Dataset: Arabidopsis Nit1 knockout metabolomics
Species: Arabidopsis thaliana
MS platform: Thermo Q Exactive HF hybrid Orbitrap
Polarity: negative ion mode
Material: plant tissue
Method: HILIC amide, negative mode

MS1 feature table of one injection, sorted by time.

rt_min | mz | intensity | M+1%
1.22 | 158.0272 | 3.2e5 | -
1.22 | 379.6824 | 3.0e5 | -
1.22 | 253.8096 | 2.6e5 | -
1.22 | 192.9807 | 2.4e5 | -
1.22 | 347.7579 | 2.4e5 | -
1.22 | 318.9324 | 2.3e5 | -
1.23 | 100.9324 | 3.6e6 | -
1.23 | 144.9224 | 1.1e6 | -
1.23 | 330.0621 | 1.0e6 | 18
1.23 | 252.7777 | 7.5e5 | -
1.23 | 254.7748 | 4.3e5 | -
1.23 | 130.9975 | 4.0e5 | -
1.23 | 163.8965 | 2.7e5 | -
1.23 | 129.9352 | 2.7e5 | -
1.23 | 279.7968 | 2.4e5 | -
1.24 | 196.9756 | 2.6e6 | -
1.24 | 187.0507 | 1.1e6 | 10
1.24 | 115.9196 | 9.9e5 | -
1.24 | 231.9315 | 8.5e5 | -
1.24 | 213.9635 | 8.0e5 | -
1.24 | 116.9274 | 7.8e5 | -
1.24 | 169.0399 | 7.8e5 | -
1.24 | 224.8032 | 6.1e5 | -
1.24 | 183.0060 | 5.2e5 | -
1.24 | 173.9255 | 3.8e5 | -
1.24 | 162.9795 | 3.3e5 | -
1.24 | 289.7438 | 2.8e5 | -
1.24 | 198.0040 | 2.7e5 | -
1.24 | 83.0126 | 2.5e5 | -
1.24 | 77.7919 | 2.4e5 | -
1.24 | 139.0026 | 2.2e5 | -
1.24 | 101.0232 | 4.0e6 | 4
1.24 | 293.0703 | 2.4e6 | -
1.24 | 160.8411 | 1.2e6 | -
1.24 | 162.8382 | 1.1e6 | -
1.24 | 255.8222 | 9.4e5 | -
1.24 | 257.8193 | 8.2e5 | -
1.24 | 315.0295 | 6.7e5 | -
1.24 | 315.1815 | 6.4e5 | -
1.24 | 187.8604 | 5.1e5 | -
1.24 | 171.0654 | 4.7e5 | -
1.24 | 164.8353 | 3.2e5 | -
1.24 | 189.8574 | 2.9e5 | -
1.24 | 256.1921 | 2.7e5 | -
1.24 | 259.8163 | 2.6e5 | -
1.24 | 259.0460 | 2.6e5 | -
1.24 | 96.9588 | 2.5e5 | -
1.25 | 197.8074 | 1.2e6 | -
1.25 | 195.8103 | 9.5e5 | -
1.25 | 240.9965 | 8.0e5 | -
1.25 | 173.0712 | 6.9e5 | -
1.25 | 199.8045 | 5.4e5 | -
1.25 | 546.1179 | 3.9e5 | 31
1.25 | 153.8676 | 3.5e5 | -
1.25 | 318.1250 | 2.4e5 | -
1.26 | 473.0817 | 2.1e6 | -
1.26 | 314.0133 | 1.6e6 | -
1.26 | 510.1409 | 9.3e5 | 32
1.26 | 624.1343 | 6.4e5 | -
1.27 | 185.0350 | 3.3e6 | -
1.27 | 101.0232 | 2.8e6 | -
1.27 | 215.0193 | 1.3e6 | -
1.27 | 819.5284 | 1.2e6 | 48
1.27 | 693.2599 | 1.1e6 | -
1.27 | 508.9953 | 9.6e5 | 21
1.27 | 261.0254 | 6.6e5 | -
1.27 | 289.0202 | 5.8e5 | -
1.27 | 187.0241 | 4.3e5 | -
1.27 | 679.2437 | 4.1e5 | -
1.27 | 127.0390 | 4.1e5 | -
1.27 | 115.0389 | 3.4e5 | -
1.28 | 337.0931 | 2.7e6 | 19
1.28 | 99.0075 | 2.3e6 | -
1.28 | 556.1465 | 1.5e6 | 29
1.28 | 133.9906 | 1.4e6 | -
1.28 | 281.0667 | 1.3e6 | -
1.28 | 95.2704 | 9.8e5 | -
1.28 | 416.1929 | 6.3e5 | -
1.28 | 95.2724 | 5.5e5 | -
1.28 | 198.0402 | 5.3e5 | -
1.28 | 240.0004 | 5.2e5 | -
1.28 | 300.9217 | 2.9e5 | -
1.28 | 624.2676 | 2.5e5 | -
1.29 | 208.9854 | 3.2e6 | 8
1.29 | 173.0084 | 3.1e6 | 7
1.29 | 236.0046 | 2.1e6 | 8
1.29 | 111.0076 | 1.6e6 | -
1.29 | 85.0282 | 1.4e6 | -
1.29 | 347.0258 | 8.8e5 | -
1.29 | 71.0125 | 6.5e5 | -
1.29 | 68.0129 | 4.9e5 | -
1.29 | 277.0718 | 4.3e5 | -
1.29 | 157.0132 | 4.0e5 | -
1.29 | 215.1285 | 3.5e5 | -
1.29 | 83.0126 | 3.1e5 | -
1.29 | 233.0817 | 2.9e5 | -
1.29 | 177.9994 | 2.7e5 | -
1.29 | 319.0824 | 2.6e5 | -
1.29 | 147.0289 | 2.6e5 | -
1.29 | 193.0500 | 2.5e5 | -
1.29 | 293.1032 | 2.4e5 | -
1.29 | 73.0282 | 2.3e5 | -
1.30 | 175.0240 | 3.5e6 | 6
1.30 | 99.0075 | 2.6e6 | -
1.30 | 163.0392 | 2.4e6 | 9
1.30 | 100.9324 | 2.0e6 | -
1.30 | 229.0352 | 1.4e6 | -
1.30 | 334.0935 | 1.3e6 | -
1.30 | 190.0503 | 1.0e6 | 10
1.30 | 122.0349 | 9.5e5 | -
1.30 | 380.0991 | 8.3e5 | -
1.30 | 125.9947 | 4.0e5 | -
1.30 | 185.0085 | 3.7e5 | -
1.30 | 781.4682 | 3.4e5 | -
1.30 | 275.0412 | 3.1e5 | -
1.30 | 141.0183 | 2.9e5 | -
1.30 | 479.1463 | 2.7e5 | -
1.30 | 359.0889 | 1.7e6 | 19
1.30 | 174.0162 | 1.6e6 | -
1.30 | 113.0232 | 8.5e5 | -
1.30 | 131.0339 | 4.7e5 | -
1.30 | 234.0989 | 3.2e5 | -
1.30 | 98.0235 | 3.2e5 | -
1.30 | 196.9755 | 3.1e5 | -
1.30 | 169.0135 | 2.7e5 | -
1.30 | 327.0626 | 2.6e5 | -
1.30 | 91.0540 | 2.5e5 | -
1.31 | 189.0663 | 2.9e6 | 10
1.31 | 157.0497 | 1.7e6 | -
1.31 | 325.0787 | 1.5e6 | 14
1.31 | 395.0654 | 1.5e6 | 17
1.31 | 115.0025 | 1.5e6 | -
1.31 | 197.8074 | 8.1e5 | -
1.31 | 422.0845 | 7.1e5 | 15
1.31 | 195.8104 | 6.6e5 | -
1.31 | 149.0234 | 5.0e5 | -
1.31 | 586.1579 | 4.9e5 | 33
1.31 | 311.0413 | 4.3e5 | -
1.31 | 199.8045 | 4.0e5 | -
1.31 | 113.0596 | 3.5e5 | -
1.31 | 285.0011 | 3.2e5 | -
1.32 | 228.1603 | 3.0e6 | -
1.32 | 128.9818 | 2.1e6 | -
1.32 | 93.0333 | 1.7e6 | 6
1.32 | 237.0403 | 5.1e5 | -
1.32 | 131.0703 | 3.0e5 | -
1.32 | 206.9964 | 2.5e5 | -
1.32 | 242.9757 | 2.4e5 | -
1.33 | 519.1149 | 2.9e6 | 23
1.33 | 379.0675 | 9.3e5 | 24
1.33 | 201.1127 | 5.0e5 | -
1.34 | 363.0724 | 3.6e6 | 21
1.34 | 225.1129 | 2.0e6 | 12
1.34 | 572.1417 | 1.1e6 | 33
1.34 | 440.0659 | 1.0e6 | 23
1.34 | 95.2704 | 7.3e5 | -
1.34 | 509.0429 | 6.9e5 | -
1.34 | 106.7718 | 6.6e5 | -
1.34 | 235.0546 | 6.0e5 | -
1.34 | 132.8668 | 5.2e5 | -
1.34 | 134.8639 | 4.4e5 | -
1.34 | 95.2724 | 4.0e5 | -
1.34 | 84.7976 | 3.7e5 | -
1.34 | 106.7741 | 3.5e5 | -
1.34 | 104.2647 | 3.4e5 | -
1.34 | 449.0705 | 2.9e5 | -
1.34 | 538.1570 | 2.5e5 | -
1.34 | 205.0436 | 2.6e6 | -
1.34 | 216.0146 | 2.2e6 | 8
1.34 | 547.1100 | 1.6e6 | 28
1.34 | 189.0034 | 1.1e6 | 6
1.34 | 171.0556 | 1.1e6 | -
1.34 | 121.0283 | 7.6e5 | -
1.34 | 144.0444 | 7.4e5 | -
1.34 | 422.0841 | 3.5e5 | -
1.34 | 255.0874 | 2.9e5 | -
1.35 | 467.0409 | 3.0e6 | -
1.35 | 448.0862 | 2.4e6 | -
1.35 | 370.0700 | 1.9e6 | -
1.35 | 397.0891 | 1.5e6 | -
1.35 | 359.0890 | 1.0e6 | 39
1.35 | 113.9946 | 9.6e5 | -
1.35 | 372.0672 | 6.6e5 | -
1.35 | 198.0554 | 5.9e5 | -
1.35 | 316.0825 | 5.2e5 | -
1.35 | 234.0771 | 4.8e5 | -
1.35 | 319.0851 | 4.6e5 | -
1.35 | 258.0773 | 2.8e5 | -
1.35 | 283.0824 | 2.5e5 | -
1.36 | 138.0550 | 3.6e6 | -
1.36 | 315.0294 | 2.1e6 | -
1.36 | 279.0910 | 9.6e5 | -
1.36 | 479.1461 | 8.9e5 | -
1.36 | 221.0275 | 8.1e5 | -
1.36 | 182.0452 | 7.0e5 | -
1.36 | 159.0654 | 6.0e5 | -
1.36 | 224.0714 | 4.9e5 | -
1.36 | 96.9588 | 4.6e5 | -
1.36 | 125.0232 | 2.3e5 | -
1.36 | 145.0132 | 3.2e6 | 7
1.36 | 242.0822 | 2.4e6 | 18
1.36 | 142.0499 | 1.5e6 | -
1.36 | 154.9976 | 1.4e6 | -
1.36 | 316.0315 | 1.3e6 | -
1.36 | 89.0232 | 1.2e6 | -
1.36 | 84.0078 | 5.9e5 | -
1.36 | 509.1568 | 5.2e5 | -
1.36 | 220.0612 | 4.5e5 | -
1.36 | 281.1065 | 4.5e5 | -
1.36 | 159.0290 | 4.0e5 | -
1.36 | 74.9897 | 3.0e5 | -
1.36 | 131.0339 | 2.4e5 | -
1.36 | 230.0821 | 2.2e5 | -
1.37 | 365.0547 | 3.4e6 | -
1.37 | 129.0182 | 3.2e6 | -
1.37 | 111.0076 | 2.7e6 | -
1.37 | 329.0782 | 2.6e6 | -
1.37 | 147.0475 | 2.4e6 | -
1.37 | 142.9976 | 2.2e6 | -
1.37 | 286.0722 | 2.2e6 | -
1.37 | 216.0662 | 2.0e6 | -
1.37 | 207.0116 | 2.0e6 | -
1.37 | 231.0145 | 2.0e6 | -
1.37 | 186.0553 | 1.9e6 | -
1.37 | 174.0162 | 1.9e6 | 20
1.37 | 87.0075 | 1.9e6 | -
1.37 | 478.0993 | 1.8e6 | -
1.37 | 71.0125 | 1.6e6 | -
1.37 | 200.0711 | 1.6e6 | -
1.37 | 347.0258 | 1.6e6 | -
1.37 | 204.0661 | 1.4e6 | -
1.37 | 245.0303 | 1.3e6 | 9
1.37 | 325.0787 | 1.3e6 | -
1.37 | 375.0836 | 1.2e6 | -
1.37 | 139.0026 | 1.2e6 | -
1.37 | 277.0204 | 1.1e6 | -
1.37 | 246.0256 | 1.1e6 | -
1.37 | 142.0651 | 1.1e6 | -
1.37 | 389.1249 | 9.9e5 | -
1.37 | 634.1687 | 9.5e5 | -
1.37 | 260.0929 | 9.3e5 | -
1.37 | 87.5217 | 9.1e5 | -
1.37 | 127.0026 | 8.5e5 | -
1.37 | 203.0193 | 8.4e5 | -
1.37 | 512.1027 | 7.7e5 | -
1.37 | 449.1352 | 7.7e5 | -
1.37 | 83.0125 | 7.2e5 | -
1.37 | 320.0778 | 6.9e5 | -
1.37 | 300.9960 | 6.3e5 | -
1.37 | 188.0710 | 6.0e5 | -
1.37 | 253.0467 | 5.2e5 | -
1.37 | 202.0504 | 5.1e5 | -
1.37 | 156.0293 | 5.0e5 | -
1.37 | 127.9978 | 4.9e5 | -
1.37 | 256.0615 | 4.9e5 | 25
1.37 | 191.0191 | 4.5e5 | -
1.37 | 76.0203 | 4.3e5 | -
1.37 | 419.1354 | 4.1e5 | -
1.37 | 185.0084 | 3.6e5 | -
1.37 | 174.0553 | 3.6e5 | -
1.37 | 302.0672 | 3.3e5 | -
1.37 | 61.9862 | 3.2e5 | -
1.37 | 276.0880 | 2.9e5 | -
1.37 | 256.0463 | 2.7e5 | -
1.37 | 141.0183 | 2.7e5 | -
1.37 | 305.0701 | 2.5e5 | -
1.37 | 100.9868 | 2.4e5 | -
1.37 | 392.0736 | 3.1e6 | 20
1.37 | 418.0759 | 1.7e6 | 35
1.37 | 95.0238 | 1.5e6 | -
1.37 | 146.0601 | 7.8e5 | -
1.37 | 307.0463 | 6.6e5 | -
1.37 | 383.0984 | 6.6e5 | -
1.37 | 447.1411 | 5.9e5 | -
1.37 | 349.0567 | 5.9e5 | -
1.37 | 172.0972 | 4.4e5 | -
1.37 | 324.0476 | 3.4e5 | -
1.38 | 451.0288 | 2.3e6 | 15
1.38 | 403.0440 | 2.2e6 | 19
1.38 | 397.0893 | 1.8e6 | 19
1.38 | 259.0460 | 2.4e5 | -
1.38 | 133.0318 | 2.4e5 | -
1.39 | 112.9844 | 2.2e6 | -
1.39 | 481.0604 | 5.8e5 | -
1.39 | 132.8667 | 5.4e5 | -
1.39 | 190.9279 | 4.0e5 | -
1.39 | 308.0260 | 3.1e5 | -
1.40 | 205.0349 | 2.4e6 | -
1.40 | 745.5035 | 9.2e5 | 38
1.40 | 65.6862 | 4.9e5 | -
1.40 | 747.5189 | 3.3e5 | 41
1.40 | 654.1688 | 3.1e5 | 27
1.40 | 749.5356 | 2.9e5 | 37
1.41 | 741.4731 | 3.9e6 | 42
1.41 | 295.0824 | 2.7e6 | 15
1.41 | 418.0995 | 2.5e6 | 16
1.41 | 743.4878 | 1.8e6 | 40
1.41 | 355.1038 | 1.3e6 | 15
1.41 | 251.0925 | 7.9e5 | 14
1.41 | 439.0652 | 7.4e5 | 17
1.41 | 254.0154 | 2.5e5 | -
1.42 | 401.1092 | 2.3e6 | 19
1.42 | 146.9376 | 3.3e5 | -
1.43 | 129.0182 | 1.9e6 | 5
1.43 | 391.0804 | 1.3e6 | 18
1.43 | 352.0863 | 1.1e6 | 20
1.43 | 383.0736 | 5.9e5 | 15
1.43 | 382.0971 | 5.5e5 | 21
1.43 | 137.0234 | 5.0e5 | -
1.43 | 366.0832 | 4.3e5 | -
1.43 | 149.0234 | 2.7e5 | -
1.43 | 226.9962 | 2.3e5 | -
1.44 | 231.0145 | 2.9e6 | 9
1.44 | 203.0193 | 1.7e6 | 8
1.44 | 356.0546 | 3.7e5 | 15
1.44 | 266.9915 | 3.1e5 | -
1.44 | 294.0106 | 2.5e5 | -
1.44 | 98.0235 | 9.6e5 | -
1.44 | 165.0219 | 3.9e5 | -
1.45 | 173.0084 | 3.7e6 | 6
1.45 | 82.9528 | 1.5e6 | -
1.45 | 277.1229 | 7.0e5 | 12
1.45 | 144.9224 | 6.0e5 | -
1.45 | 279.0107 | 2.7e5 | -
1.45 | 340.1187 | 2.3e5 | -
1.46 | 205.0614 | 3.5e6 | 10
1.46 | 239.0308 | 3.0e6 | 10
1.46 | 61.9870 | 2.8e6 | -
1.46 | 99.0075 | 9.9e5 | 4
1.46 | 251.9917 | 4.6e5 | 9
1.46 | 398.0919 | 4.1e5 | 19
1.46 | 236.0047 | 3.7e5 | 10
1.46 | 219.0771 | 3.7e5 | 13
1.46 | 313.0999 | 2.7e5 | 15
1.47 | 231.9315 | 7.2e5 | -
1.47 | 302.0268 | 5.4e5 | 9
1.47 | 322.9925 | 3.0e5 | 13
1.47 | 361.0846 | 2.4e5 | -
1.48 | 137.0234 | 6.7e5 | -
1.48 | 100.9324 | 2.6e6 | -
1.48 | 144.9225 | 8.0e5 | -
1.48 | 116.9274 | 7.1e5 | -
1.48 | 115.9196 | 6.1e5 | -
1.48 | 162.8382 | 3.0e5 | -
1.48 | 160.8411 | 2.9e5 | -
1.49 | 61.9870 | 2.8e6 | -
1.49 | 208.9855 | 6.4e5 | 7
1.49 | 256.9894 | 3.6e5 | -
1.49 | 134.8936 | 3.2e5 | -
1.49 | 101.9326 | 3.0e5 | -
1.49 | 255.8222 | 2.2e5 | -
1.50 | 138.0550 | 4.9e5 | 8
1.50 | 111.0440 | 4.6e5 | -
1.51 | 82.9529 | 3.6e6 | -
1.51 | 155.0341 | 1.3e6 | 8
1.51 | 117.0546 | 1.2e6 | 6
1.51 | 157.0497 | 5.9e5 | 9
1.52 | 178.0359 | 1.9e6 | 5
1.52 | 137.0234 | 1.6e6 | -
1.52 | 165.0185 | 1.5e6 | 8
1.53 | 144.0445 | 1.2e6 | -
1.53 | 205.0360 | 1.1e6 | 9
1.53 | 173.0812 | 6.0e5 | 8
1.53 | 97.0647 | 2.6e5 | -
1.56 | 137.0234 | 2.8e6 | 9
1.56 | 191.0014 | 1.8e6 | 7
1.56 | 173.0196 | 7.8e5 | 5
1.56 | 99.0439 | 3.4e5 | -
1.56 | 143.0340 | 2.4e5 | -
1.57 | 145.0497 | 3.5e6 | 7
1.58 | 71.0125 | 2.7e6 | 3
1.58 | 305.0704 | 3.1e5 | 14
1.59 | 199.8045 | 4.6e5 | -
1.60 | 72.9918 | 3.5e6 | 2
1.60 | 61.9870 | 2.6e6 | -
1.61 | 100.0028 | 2.3e6 | 3
1.61 | 197.8074 | 9.4e5 | -
1.61 | 195.8104 | 7.8e5 | -
1.61 | 172.0244 | 6.7e5 | 6
1.61 | 345.0579 | 3.1e5 | -
1.62 | 72.9918 | 4.0e6 | 2
1.62 | 415.0741 | 1.4e6 | 19
1.62 | 169.0399 | 9.4e5 | 11
1.62 | 185.0172 | 5.9e5 | 11
1.62 | 442.0930 | 5.6e5 | 21
1.62 | 552.1301 | 4.1e5 | 25
1.62 | 256.9707 | 3.5e5 | -
1.62 | 255.9867 | 3.5e5 | -
1.62 | 373.0527 | 2.3e5 | 16
1.63 | 463.0589 | 2.3e6 | 20
1.63 | 283.9817 | 1.9e6 | 9
1.63 | 184.0609 | 7.2e5 | 8
1.63 | 188.8969 | 5.7e5 | -
1.63 | 190.8940 | 3.8e5 | -
1.63 | 451.0290 | 3.4e5 | 14
1.63 | 204.8710 | 2.7e5 | -
1.63 | 206.8681 | 2.2e5 | -
1.65 | 98.9056 | 7.9e5 | -
1.65 | 123.9009 | 4.2e5 | -
1.66 | 136.8620 | 1.8e6 | -
